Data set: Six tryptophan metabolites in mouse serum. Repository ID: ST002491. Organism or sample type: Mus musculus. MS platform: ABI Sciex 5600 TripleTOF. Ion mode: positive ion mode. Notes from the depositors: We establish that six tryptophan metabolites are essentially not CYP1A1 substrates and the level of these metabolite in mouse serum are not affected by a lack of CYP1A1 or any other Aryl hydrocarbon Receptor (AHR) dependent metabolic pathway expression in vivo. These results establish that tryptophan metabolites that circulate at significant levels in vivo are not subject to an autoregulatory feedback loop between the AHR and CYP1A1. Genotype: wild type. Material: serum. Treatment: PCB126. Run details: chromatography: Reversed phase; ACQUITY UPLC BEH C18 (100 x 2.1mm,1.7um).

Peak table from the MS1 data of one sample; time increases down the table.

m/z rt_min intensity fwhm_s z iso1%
172.9576 3.76 2.2e2 33 - -
73.9449 3.76 1.9e2 24 - -
304.1502 3.88 2.2e3 10 - -
224.0916 3.88 3.7e2 10 - -
671.4561 3.88 2.9e2 31 - -
56.9646 3.88 1.3e2 17 - -
360.2064 3.96 5.5e2 14 - -
482.3352 3.96 3.2e2 76 - -
729.4923 3.96 3.1e2 12 - -
601.4387 3.96 2.3e2 17 - -
210.9287 3.96 2.2e2 19 - -
171.0635 3.96 1.3e2 17 - -
239.0886 4.00 1.7e3 10 - -
716.5212 4.00 6.2e2 10 - -
531.3122 4.00 6.0e2 12 - -
555.3715 4.00 4.3e2 55 - -
231.1587 4.00 4.1e2 26 - -
211.0578 4.00 4.0e2 14 - -
315.1457 4.00 3.8e2 40 - -
707.4561 4.00 3.7e2 36 - -
498.3629 4.00 3.5e2 50 - -
182.9849 4.00 3.2e2 19 - -
275.1665 4.00 3.2e2 17 - -
482.3030 4.00 2.9e2 29 - -
650.4153 4.00 2.9e2 24 - -
139.9625 4.00 2.8e2 48 - -
149.0229 4.00 2.7e2 29 - -
443.2613 4.00 2.6e2 102 - -
424.2905 4.00 2.5e2 12 - -
431.2272 4.00 2.4e2 31 - -
308.2081 4.00 2.3e2 17 - -
659.4818 4.00 2.3e2 17 - -
384.2958 4.00 2.2e2 17 - -
193.1433 4.00 2.2e2 26 - -
411.2803 4.00 1.9e2 19 - -
200.0993 4.00 1.9e2 24 - -
313.9050 4.00 1.8e2 29 - -
253.1800 4.00 1.7e2 19 - -
440.2881 4.00 1.6e2 14 - -
137.9638 4.00 1.5e2 14 - -
294.8641 4.04 1.9e2 17 - -
184.9873 4.04 1.5e2 17 - -
289.1243 4.08 5.5e2 12 - -
314.1645 4.08 2.1e2 38 - -
318.1663 4.12 6.2e2 7 - -
545.3288 4.12 2.8e2 102 - -
207.0649 4.12 2.2e2 26 - -
402.2187 4.12 1.8e2 24 - -
241.0598 4.16 7.9e2 10 - -
279.0932 4.16 4.6e2 69 - -
641.4090 4.16 4.5e2 36 - -
429.2450 4.16 4.4e2 69 - -
382.2810 4.16 3.9e2 45 - -
504.3239 4.16 3.5e2 19 - -
537.3633 4.16 3.2e2 26 - -
535.3421 4.16 3.2e2 26 - -
133.9272 4.16 3.1e2 207 - -
258.1401 4.16 2.9e2 36 - -
172.9762 4.16 2.9e2 14 - -
217.1409 4.16 2.8e2 21 - -
344.1768 4.16 2.8e2 36 - -
423.2587 4.16 2.4e2 40 - -
145.9548 4.16 2.1e2 50 - -
357.2238 4.16 1.7e2 33 - -
56.0116 4.16 1.5e2 12 - -
151.0747 4.20 2.2e3 7 - -
123.0798 4.20 1.9e3 7 - -
258.0184 4.20 1.9e3 7 - -
231.1205 4.20 1.5e3 7 - -
481.3001 4.20 7.7e2 21 - -
561.3603 4.20 5.3e2 24 - -
243.0544 4.20 5.0e2 7 - -
583.3699 4.20 4.7e2 52 - -
181.0834 4.20 3.8e2 31 - -
218.9709 4.20 3.7e2 10 - -
496.3197 4.20 3.6e2 36 - -
244.1240 4.20 3.4e2 26 - -
603.3712 4.20 3.0e2 74 - -
435.2963 4.20 2.9e2 14 - -
595.3703 4.20 2.4e2 31 - -
281.1131 4.24 1.8e3 17 - -
359.1295 4.24 1.4e3 10 - -
286.1378 4.24 4.6e2 31 - -
89.9394 4.24 4.0e2 482 - -
299.1115 4.24 2.9e2 64 - -
155.0700 4.28 1.4e3 14 - -
114.0909 4.28 4.4e2 14 - -
366.2504 4.28 1.8e2 26 - -
173.0798 4.32 2.1e3 10 - -
426.1992 4.32 1.1e3 14 - -
285.0302 4.32 6.9e2 14 - -
299.0447 4.32 6.5e2 7 - -
728.4867 4.32 6.3e2 12 - -
597.4194 4.32 5.4e2 33 - -
598.4216 4.32 4.2e2 38 - -
415.1918 4.32 3.8e2 12 - -
581.3535 4.32 3.0e2 105 - -
653.4101 4.32 1.9e2 24 - -
467.2844 4.32 1.8e2 19 - -
270.1405 4.32 1.5e2 24 - -
